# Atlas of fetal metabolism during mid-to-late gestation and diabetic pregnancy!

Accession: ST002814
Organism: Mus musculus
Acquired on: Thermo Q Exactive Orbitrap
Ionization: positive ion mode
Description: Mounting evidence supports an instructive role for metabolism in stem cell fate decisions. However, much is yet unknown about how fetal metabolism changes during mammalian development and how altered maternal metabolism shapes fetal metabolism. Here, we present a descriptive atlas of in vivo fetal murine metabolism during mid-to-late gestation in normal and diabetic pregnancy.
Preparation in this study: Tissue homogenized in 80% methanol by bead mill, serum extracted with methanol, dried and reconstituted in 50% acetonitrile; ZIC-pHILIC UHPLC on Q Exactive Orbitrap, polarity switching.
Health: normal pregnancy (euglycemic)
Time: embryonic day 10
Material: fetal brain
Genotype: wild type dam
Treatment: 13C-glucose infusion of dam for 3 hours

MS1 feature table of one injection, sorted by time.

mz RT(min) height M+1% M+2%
166.1002 4.02 3.7e4 - -
526.2175 4.02 3.6e4 - -
131.0491 4.02 3.6e4 - -
212.0810 4.02 3.4e4 - -
294.1541 4.02 2.9e4 - -
212.1142 4.02 2.4e4 - -
288.0909 4.02 2.3e4 - -
171.1375 4.02 2.1e4 - -
278.1865 4.02 2.0e4 - -
210.1132 4.02 1.8e4 - -
208.0637 4.02 1.7e4 - -
421.1366 4.02 1.6e4 - -
147.1014 4.02 1.5e4 - -
158.0962 4.02 1.4e4 - -
107.0493 4.02 1.3e4 - -
183.0764 4.02 1.2e4 - -
180.0323 4.07 1.5e5 - -
188.0679 4.07 9.3e4 - -
212.0841 4.07 9.2e4 - -
167.0831 4.07 7.0e4 - -
210.0500 4.07 6.9e4 - -
149.0807 4.07 5.9e4 - -
336.1915 4.07 3.4e4 - -
212.0523 4.07 3.4e4 - -
150.0760 4.07 2.9e4 - -
472.1799 4.07 2.4e4 - -
207.1128 4.07 2.3e4 - -
548.2953 4.07 2.1e4 - -
277.1834 4.07 2.1e4 - -
156.0652 4.07 1.9e4 - -
77.0384 4.07 1.9e4 - -
254.1228 4.07 1.8e4 - -
413.1226 4.07 1.7e4 - -
144.0819 4.07 1.7e4 - -
394.1880 4.07 1.5e4 - -
171.1715 4.07 1.2e4 - -
114.0552 4.12 2.1e5 10 8
298.1139 4.12 1.4e5 15 -
111.0555 4.12 6.4e4 - -
382.1996 4.12 4.5e4 - -
166.0973 4.12 3.1e4 - -
324.1282 4.12 2.8e4 - -
244.0630 4.12 2.7e4 - -
400.1600 4.12 2.6e4 - -
74.0606 4.12 2.1e4 - -
225.1343 4.12 1.6e4 - -
131.0703 4.12 1.5e4 - -
258.0806 4.18 1.5e5 - -
270.1541 4.18 8.0e4 - -
302.1592 4.18 6.5e4 - -
166.1114 4.18 5.9e4 - -
446.2177 4.18 5.2e4 - -
227.1386 4.18 4.5e4 - -
200.1279 4.18 4.4e4 - -
137.0382 4.18 4.1e4 - -
328.1765 4.18 4.0e4 - -
406.1325 4.18 3.6e4 - -
198.1334 4.18 3.3e4 - -
297.1700 4.18 2.7e4 - -
384.2027 4.18 2.7e4 - -
137.0852 4.18 2.4e4 - -
333.1318 4.18 1.7e4 - -
300.1740 4.18 1.4e4 - -
159.0626 4.23 1.3e5 - -
298.1663 4.23 1.0e5 - -
281.1397 4.23 9.2e4 - -
252.1245 4.23 8.9e4 - -
101.0601 4.23 5.9e4 - -
257.0844 4.23 3.4e4 - -
193.1334 4.23 2.9e4 - -
329.0835 4.23 2.7e4 - -
251.1280 4.23 2.5e4 - -
280.1434 4.23 2.4e4 - -
185.0919 4.23 2.2e4 - -
83.0497 4.23 1.8e4 - -
237.1134 4.23 1.5e4 - -
330.0589 4.23 1.4e4 - -
212.0130 4.29 1.1e5 - -
129.1023 4.29 6.9e4 - -
174.0758 4.29 5.8e4 - -
255.1342 4.29 4.7e4 - -
254.1396 4.29 4.4e4 - -
137.1228 4.29 3.3e4 - -
299.1625 4.29 3.1e4 - -
201.1232 4.29 2.2e4 - -
303.1211 4.29 1.8e4 - -
171.0530 4.29 1.4e4 - -
262.1643 4.34 2.1e5 15 -
164.0373 4.34 8.4e4 - -
158.0810 4.34 7.5e4 - -
239.1020 4.34 5.9e4 - -
372.1480 4.34 3.6e4 - -
361.1384 4.34 3.5e4 - -
212.1367 4.34 3.3e4 - -
167.0371 4.34 2.3e4 - -
115.1231 4.34 1.9e4 - -
384.0668 4.34 1.8e4 - -
104.0990 4.34 1.7e4 - -
81.0453 4.34 1.3e4 - -
268.1748 4.39 1.5e5 - -
137.0457 4.39 1.4e5 - -
212.1754 4.39 1.4e5 - -
132.0959 4.39 1.2e5 - -
231.1076 4.39 6.7e4 - -
212.1115 4.39 4.9e4 - -
412.2337 4.39 4.8e4 - -
573.1723 4.39 3.8e4 - -
365.0953 4.39 3.0e4 - -
601.3321 4.39 2.8e4 - -
166.0498 4.39 2.7e4 - -
144.1475 4.39 2.3e4 - -
438.1957 4.39 1.8e4 - -
140.0704 4.39 1.8e4 - -
171.0998 4.39 1.5e4 - -
366.0985 4.39 1.4e4 - -
200.1757 4.45 2.3e5 13 -
132.1068 4.45 1.7e5 - -
133.0991 4.45 1.1e5 - -
413.3727 4.45 6.1e4 - -
176.0915 4.45 5.4e4 - -
228.1227 4.45 5.4e4 - -
173.1283 4.45 4.7e4 - -
132.0939 4.45 4.4e4 - -
148.0966 4.45 4.4e4 - -
268.1398 4.45 4.3e4 - -
492.2330 4.45 4.1e4 - -
120.1020 4.45 2.9e4 - -
350.1439 4.45 2.9e4 - -
367.1020 4.45 2.3e4 - -
137.0266 4.45 2.2e4 - -
196.0802 4.45 2.0e4 - -
168.0765 4.50 2.0e5 - -
217.0679 4.50 2.0e5 - -
85.0281 4.50 1.5e5 - -
197.1129 4.50 1.3e5 - -
204.1499 4.50 1.1e5 - -
231.0735 4.50 1.0e5 - -
192.0651 4.50 7.2e4 - -
204.0992 4.50 6.0e4 - -
176.0657 4.50 3.7e4 - -
165.1133 4.50 3.3e4 - -
210.0788 4.50 3.3e4 - -
221.0915 4.50 3.2e4 - -
258.0943 4.50 2.5e4 - -
146.0598 4.50 2.4e4 - -
299.1705 4.50 2.1e4 - -
233.0419 4.50 1.9e4 - -
251.0540 4.50 1.7e4 - -
290.2682 4.50 1.6e4 - -
132.0857 4.56 2.2e5 - -
370.2328 4.56 1.9e5 21 -
76.0763 4.56 1.7e5 - -
205.1207 4.56 1.5e5 - -
204.1103 4.56 1.3e5 - -
204.0840 4.56 1.2e5 - -
342.3105 4.56 8.3e4 - -
209.0683 4.56 7.3e4 - -
132.0902 4.56 5.1e4 - -
420.1787 4.56 3.8e4 - -
253.1287 4.56 3.1e4 - -
256.0962 4.56 2.7e4 - -
274.1753 4.56 2.6e4 - -
99.0557 4.56 1.4e4 - -
194.0977 4.56 1.3e4 - -
132.1072 4.61 1.5e5 - -
126.0775 4.61 1.2e5 - -
164.0826 4.61 1.0e5 - -
163.0792 4.61 1.0e5 - -
241.0791 4.61 8.0e4 - -
132.0811 4.61 7.7e4 - -
102.0665 4.61 7.5e4 - -
145.0494 4.61 6.7e4 - -
132.1089 4.61 6.4e4 - -
514.3111 4.61 5.8e4 - -
261.1204 4.61 5.5e4 - -
222.1072 4.61 5.0e4 - -
102.0909 4.61 4.8e4 - -
121.1075 4.61 4.0e4 - -
121.0367 4.61 3.4e4 - -
165.0861 4.61 3.4e4 - -
186.1487 4.61 2.2e4 - -
263.1961 4.61 2.1e4 - -
302.2068 4.61 2.0e4 - -
206.0970 4.66 1.5e5 - -
85.0281 4.66 1.5e5 - -
204.1356 4.66 1.4e5 - -
204.1629 4.66 1.4e5 - -
118.0686 4.66 1.4e5 - -
204.1040 4.66 8.2e4 - -
198.0870 4.66 7.4e4 - -
122.0691 4.66 7.0e4 - -
206.1424 4.66 5.7e4 - -
206.1698 4.66 5.4e4 - -
132.0920 4.66 4.0e4 - -
201.1958 4.66 4.0e4 - -
147.0560 4.66 3.2e4 - -
267.1332 4.66 3.2e4 - -
132.1176 4.71 2.3e5 - -
219.0970 4.71 1.5e5 26 -
206.1627 4.71 1.5e5 - -
204.0946 4.71 1.3e5 - -
205.1568 4.71 6.8e4 - -
445.1637 4.71 5.4e4 - -
186.1599 4.71 4.4e4 - -
121.0573 4.71 3.0e4 - -
132.1425 4.77 2.3e5 - -
118.0948 4.77 2.0e5 - -
118.0803 4.77 1.9e5 14 17
118.0502 4.77 1.8e5 - -
132.1191 4.77 1.7e5 - -
130.0498 4.77 1.6e5 - -
186.1123 4.77 1.1e5 - -
87.1003 4.77 5.3e4 - -
100.1117 4.77 4.6e4 - -
193.1545 4.77 4.2e4 - -
416.0268 4.77 2.9e4 - -
259.1031 4.77 2.7e4 - -
323.2077 4.77 2.3e4 - -
110.0716 4.77 2.2e4 - -
206.0526 4.82 1.4e5 - -
321.2010 4.82 8.0e4 - -
190.0821 4.82 6.9e4 - -
350.1913 4.82 3.9e4 - -
127.0612 4.82 3.6e4 - -
107.9669 4.82 3.6e4 - -
202.1185 4.82 2.9e4 - -
207.1248 4.82 2.8e4 - -
747.2683 4.82 2.7e4 - -
244.0891 4.82 2.5e4 - -
204.0890 4.87 2.1e5 - -
132.0840 4.87 1.5e5 - -
193.0945 4.87 1.4e5 - -
150.0767 4.87 1.3e5 - -
206.1595 4.87 9.9e4 - -
164.0916 4.87 9.4e4 - -
676.2063 4.87 6.4e4 48 -
172.0399 4.87 5.3e4 - -
319.0537 4.87 4.5e4 - -
320.1808 4.87 3.9e4 - -
413.1402 4.87 2.6e4 - -
224.1853 4.87 2.4e4 - -
91.2862 4.87 2.1e4 - -
150.1066 4.92 1.8e5 16 -
150.0400 4.92 1.3e5 - -
187.1075 4.92 1.1e5 - -
151.0577 4.92 1.1e5 - -
176.1391 4.92 8.7e4 - -
392.1474 4.92 7.2e4 - -
151.0552 4.92 6.0e4 - -
211.0685 4.92 5.2e4 - -
150.0333 4.92 5.1e4 - -
128.0706 4.92 3.8e4 - -
269.0875 4.92 3.5e4 - -
491.2521 4.92 2.7e4 - -
131.1066 4.92 2.1e4 - -
366.1866 4.92 2.0e4 - -
74.0970 4.92 1.8e4 - -
118.1047 4.97 2.4e5 - -
104.0531 4.97 2.2e5 - -
118.0933 4.97 1.7e5 - -
155.0448 4.97 8.0e4 - -
154.0717 4.97 7.1e4 - -
119.1033 4.97 6.6e4 - -
118.1092 4.97 6.0e4 - -
252.1620 4.97 5.9e4 - -
388.1890 4.97 5.1e4 - -
118.0627 4.97 4.7e4 - -
194.0221 4.97 4.7e4 - -
170.0421 4.97 4.6e4 - -
140.0341 4.97 3.8e4 - -
118.0776 5.03 1.7e5 - -
150.0374 5.03 1.7e5 - -
150.0105 5.03 1.6e5 - -
150.0778 5.03 1.6e5 - -
150.0521 5.03 1.3e5 - -
150.0632 5.03 9.2e4 - -
176.1279 5.03 8.9e4 - -
251.1960 5.03 3.3e4 - -
765.2245 5.03 2.3e4 - -
227.0786 5.08 1.8e5 - -
212.1270 5.08 9.0e4 - -
243.0526 5.08 7.8e4 - -
102.0553 5.08 5.3e4 - -
288.1909 5.08 4.1e4 - -
375.2016 5.08 3.5e4 - -
336.1756 5.08 1.6e4 - -
136.0425 5.13 7.9e4 - -
217.1179 5.13 7.1e4 - -
409.1859 5.13 6.1e4 - -
423.1820 5.13 5.8e4 - -
229.1543 5.13 4.4e4 - -
144.0806 5.13 4.1e4 - -
227.0633 5.13 4.0e4 - -
134.0763 5.13 3.1e4 - -
286.1587 5.13 2.0e4 - -
277.1988 5.13 1.7e4 - -
416.1840 5.19 1.5e5 21 -
150.0086 5.19 1.3e5 - -
132.0655 5.19 1.1e5 - -
212.0818 5.19 9.8e4 - -
201.0867 5.19 9.2e4 - -
141.0293 5.19 8.1e4 - -
150.0799 5.19 7.9e4 - -
146.0599 5.19 7.7e4 - -
119.0161 5.19 7.4e4 - -
106.0501 5.19 6.5e4 - -
159.0915 5.19 2.8e4 - -
308.1593 5.19 2.5e4 - -
281.2663 5.19 2.3e4 - -
214.1262 5.19 2.2e4 - -
654.3296 5.19 1.9e4 - -
170.0599 5.19 1.8e4 - -
184.0602 5.19 1.8e4 - -
159.0763 5.19 1.8e4 - -
248.1122 5.19 1.6e4 - -
199.0633 5.19 1.6e4 - -
114.0551 5.24 9.0e4 - -
139.0581 5.24 8.7e4 - -
280.1385 5.24 2.9e4 - -
308.1444 5.24 2.6e4 - -
406.1807 5.24 1.8e4 - -
203.1833 5.24 1.6e4 - -
150.1204 5.24 1.4e4 - -
270.1444 5.24 1.3e4 - -
205.0818 5.29 1.5e5 - -
245.0157 5.29 7.9e4 - -
201.1294 5.29 4.1e4 - -
428.0800 5.29 4.0e4 - -
261.0842 5.29 2.8e4 - -
208.0918 5.29 2.8e4 - -
616.0713 5.29 2.1e4 - -
410.1230 5.29 2.1e4 - -
218.1133 5.29 2.0e4 - -
171.1377 5.29 2.0e4 - -
174.0760 5.29 1.7e4 - -
212.1486 5.29 1.6e4 - -
242.1575 5.29 1.5e4 - -
310.1754 5.29 1.5e4 - -
261.1440 5.35 2.4e5 11 -
213.1229 5.35 1.8e5 - -
232.0940 5.35 7.7e4 - -
327.0072 5.35 6.8e4 - -
322.0517 5.35 6.0e4 - -
184.0715 5.35 5.7e4 - -
201.0418 5.35 5.5e4 - -
412.1389 5.35 5.0e4 - -
382.0919 5.35 4.6e4 - -
509.0414 5.35 3.5e4 - -
276.0837 5.35 3.4e4 - -
538.0948 5.35 3.3e4 - -
287.0149 5.35 3.1e4 - -
838.2010 5.35 2.9e4 - -
160.0603 5.35 2.8e4 - -
246.1097 5.35 2.8e4 - -
182.0479 5.35 2.7e4 - -
221.0918 5.35 2.6e4 - -
483.1188 5.35 2.0e4 - -
186.1235 5.35 1.9e4 - -
167.0450 5.35 1.7e4 - -
226.1070 5.35 1.7e4 - -
759.5695 5.35 1.5e4 - -
186.1488 5.35 1.5e4 - -
198.1123 5.35 1.5e4 - -
257.1685 5.35 1.4e4 - -
81.0453 5.35 1.3e4 - -
189.1483 5.35 1.3e4 - -
784.5817 5.35 1.3e4 - -
168.1229 5.35 1.3e4 - -
394.1888 5.35 1.1e4 - -
194.0480 5.40 2.0e5 9 -
212.0865 5.40 1.6e5 - -
295.1283 5.40 1.6e5 15 -
371.1570 5.40 1.5e5 - -
279.0290 5.40 1.5e5 - -
239.0077 5.40 1.2e5 - -
212.1115 5.40 1.1e5 - -
152.0471 5.40 1.0e5 - -
217.0678 5.40 1.0e5 - -
301.0108 5.40 8.0e4 - -
645.1063 5.40 7.2e4 - -
501.0554 5.40 5.0e4 - -
444.1367 5.40 4.8e4 - -
316.1611 5.40 4.6e4 - -
119.0703 5.40 4.4e4 - -
409.0821 5.40 4.0e4 - -
450.0953 5.40 3.2e4 - -
192.0501 5.40 3.2e4 - -
244.0744 5.40 3.0e4 - -
512.0985 5.40 2.9e4 - -
623.1220 5.40 2.8e4 - -
439.0527 5.40 2.6e4 - -
101.0601 5.40 2.6e4 - -
196.0801 5.40 2.5e4 - -
461.1886 5.40 2.5e4 - -
141.1133 5.40 2.3e4 - -
455.1797 5.40 2.2e4 - -
243.1369 5.40 2.1e4 - -
165.0309 5.40 2.1e4 - -
308.0904 5.40 2.0e4 - -
408.0872 5.40 1.9e4 - -
